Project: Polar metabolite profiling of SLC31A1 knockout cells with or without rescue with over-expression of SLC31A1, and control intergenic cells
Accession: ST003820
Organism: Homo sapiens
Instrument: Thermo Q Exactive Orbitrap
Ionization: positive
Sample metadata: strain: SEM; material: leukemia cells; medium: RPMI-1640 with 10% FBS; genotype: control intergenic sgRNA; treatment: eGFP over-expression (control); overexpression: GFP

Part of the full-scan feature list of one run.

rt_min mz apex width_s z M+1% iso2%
2.28 130.097 4.4e6 128 - - -
2.28 113.107 3.8e6 71 - - -
2.30 98.071 2.9e7 56 - - -
2.30 195.123 1.2e7 21 - - -
2.30 140.118 4.3e6 21 - - -
2.30 155.129 3.3e6 71 - - -
2.41 85.076 4.9e7 11 - - -
2.44 114.091 5.6e6 14 1 6 -
2.55 125.071 6.1e6 19 1 6 -
2.57 243.106 6.5e6 19 - - -
2.57 172.133 6.5e6 21 1 9 -
2.57 157.072 5.6e6 24 - - -
2.63 85.076 8.1e7 16 - - -
2.63 103.087 2.3e7 32 - - -
2.63 126.102 2.0e7 11 - - -
2.76 85.076 9.3e7 13 - - -
2.76 124.087 8.1e7 13 1 7 -
2.79 104.107 4.3e6 16 - - -
2.81 111.055 4.0e6 19 - - -
2.95 98.071 5.5e7 6 1 4 16
2.95 112.087 4.7e7 121 - - -
2.95 140.082 1.2e7 70 - - -
2.95 250.201 9.9e6 18 1 15 -
2.95 139.098 8.4e6 45 1 6 18
2.95 81.045 5.6e6 27 - - -
2.95 167.093 5.3e6 46 - - -
2.95 168.113 5.0e6 14 - - -
2.95 166.097 5.0e6 14 - - -
2.95 181.108 4.9e6 14 - - -
2.95 152.082 4.7e6 14 - - -
2.95 193.108 4.6e6 14 - - -
2.95 114.091 4.4e6 19 - - -
2.95 129.102 3.5e6 19 - - -
2.95 194.140 3.4e6 67 - - -
2.95 165.077 3.3e6 14 - - -
3.00 155.081 1.5e7 19 1 8 -
3.03 83.060 2.3e7 16 1 4 -
3.03 123.055 8.2e6 14 1 7 -
3.03 101.107 6.0e6 8 - - -
3.03 128.082 5.2e6 101 - - -
3.03 220.119 3.5e6 14 - - -
3.21 85.076 8.3e7 16 1 5 -
3.21 103.087 2.7e7 34 1 4 -
3.21 126.102 2.3e7 69 - - -
3.21 128.118 2.0e7 66 1 7 -
3.21 122.071 1.8e7 43 - - -
3.21 153.113 1.7e7 102 1 8 -
3.40 85.076 7.0e7 10 - - -
3.40 125.090 6.4e6 17 - - -
3.43 119.081 6.3e6 19 - - -
3.45 73.076 2.9e7 6 1 4 -
3.45 154.097 9.2e6 6 1 8 -
3.45 101.107 8.7e6 6 - - -
3.45 115.087 6.4e6 108 1 4 -
3.45 168.113 5.9e6 6 - - -
3.45 127.087 5.8e6 37 - - -
3.45 193.108 5.4e6 6 - - -
3.45 220.119 4.8e6 6 - - -
3.45 74.096 4.3e6 6 - - -
3.45 170.092 3.9e6 6 - - -
3.45 205.108 3.4e6 6 - - -
3.51 127.039 9.7e6 21 1 5 -
3.51 289.092 7.6e6 21 1 15 -
3.53 85.076 7.3e7 14 1 5 -
3.53 185.092 6.5e6 17 1 8 -
3.61 171.076 3.6e6 38 - - -
3.64 113.071 3.0e7 13 1 6 -
3.64 232.154 1.4e7 25 1 12 -
3.64 118.123 9.1e6 14 1 7 -
3.64 145.072 6.8e6 17 - - -
3.64 127.050 3.9e6 25 - - -
3.64 95.060 3.4e6 21 - - -
3.69 466.908 7.1e6 27 - - -
3.72 170.081 6.4e6 21 1 8 -
3.74 101.107 1.0e7 6 - - -
3.74 179.093 6.5e6 13 1 10 -
3.74 168.113 6.4e6 11 - - -
3.74 193.108 6.0e6 11 - - -
3.74 220.119 4.7e6 11 - - -
3.74 175.098 4.6e6 13 - - -
3.74 208.119 4.4e6 13 - - -
3.74 194.104 3.9e6 13 - - -
3.74 202.109 3.9e6 13 - - -
3.74 234.135 3.7e6 6 - - -
3.74 170.092 3.7e6 13 - - -
3.74 144.113 3.6e6 11 - - -
3.74 217.120 3.6e6 14 1 7 -
3.74 206.104 3.5e6 13 - - -
3.74 129.102 3.4e6 13 - - -
3.80 450.934 1.9e7 24 1 16 12
3.80 99.055 1.5e7 16 1 5 -
3.80 513.021 3.7e6 27 1 23 12
3.82 85.076 6.1e7 14 - - -
3.82 122.071 1.4e7 46 - - -
3.82 87.092 1.1e7 44 - - -
3.85 143.081 2.1e7 17 1 7 -
3.88 445.978 4.7e7 57 1 16 -
3.98 447.973 5.2e6 59 1 18 -
4.09 101.107 8.0e6 13 - - -
4.17 81.045 5.6e6 25 - - -
